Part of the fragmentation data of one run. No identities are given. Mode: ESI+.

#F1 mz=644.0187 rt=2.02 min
large (> 15 %): 602.0270,641.0063,644.0104
small (≤ 15 %): 286.9370,287.9467,455.9830,517.2219,582.0212,603.0363,641.5120

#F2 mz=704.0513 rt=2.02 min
large (> 15 %): 644.0146
small (≤ 15 %): 329.0161,393.9726,443.1817,582.0061,596.2989,602.0200,603.0328,622.0347,644.9997

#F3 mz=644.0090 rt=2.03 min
large (> 15 %): 602.0237,641.0042,644.0101
small (≤ 15 %): 135.9611,254.9071,455.9926,540.4445,541.6555,631.0085,641.4999

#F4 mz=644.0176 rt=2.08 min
large (> 15 %): 640.9996,644.0117
small (≤ 15 %): 213.1318,518.9973,540.0010,601.9666,602.0222,637.9856,641.5021,642.0247

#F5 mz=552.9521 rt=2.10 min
large (> 15 %): 552.9518
small (≤ 15 %): 101.0704,116.0695,126.0567,207.1240,226.1270,254.1145,437.4727,479.2758,520.6254

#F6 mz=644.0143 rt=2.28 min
large (> 15 %): 602.0179,641.0086,644.0130
small (≤ 15 %): 161.0155,267.9417,357.2524,587.7664,603.0098,641.5161,642.0084

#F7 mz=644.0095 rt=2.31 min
large (> 15 %): 602.0177,641.0079,644.0110
small (≤ 15 %): 75.0472,157.0856,555.0187,596.5452,622.0237,637.9684,641.5069

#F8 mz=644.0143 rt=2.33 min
large (> 15 %): 641.0022,644.0085
small (≤ 15 %): 296.0516,327.7523,449.9568,455.9911,542.0175,602.0247,619.8564,641.5036

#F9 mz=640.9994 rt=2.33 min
large (> 15 %): 602.0253,641.0037
small (≤ 15 %): 116.0702,245.9414,346.0609,398.9603,453.9833,489.8301,552.9770,622.0204

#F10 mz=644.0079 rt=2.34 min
large (> 15 %): 602.0184,641.0024,644.0065
small (≤ 15 %): 191.9725,265.9487,287.9492,521.9954,582.0120,622.0473,641.5017

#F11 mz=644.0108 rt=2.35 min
large (> 15 %): 641.0040,641.5088,644.0084
small (≤ 15 %): 247.9059,335.1100,414.1235,506.8852,596.1870,602.0240,642.0093

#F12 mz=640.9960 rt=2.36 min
large (> 15 %): 602.0184,641.0045
small (≤ 15 %): 186.9767,346.3777,376.8400,476.9453,512.3566,519.0003,539.9981,637.9717

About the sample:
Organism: Homo sapiens
MS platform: impact
Preparation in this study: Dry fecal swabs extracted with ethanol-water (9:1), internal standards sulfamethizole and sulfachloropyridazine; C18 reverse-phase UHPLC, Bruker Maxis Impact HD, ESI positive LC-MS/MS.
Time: day 24
Clinical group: healthy
Material: feces
Method: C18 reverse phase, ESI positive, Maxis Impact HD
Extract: ethanol-water (9:1)
Title: Malawi Legume Study
Repository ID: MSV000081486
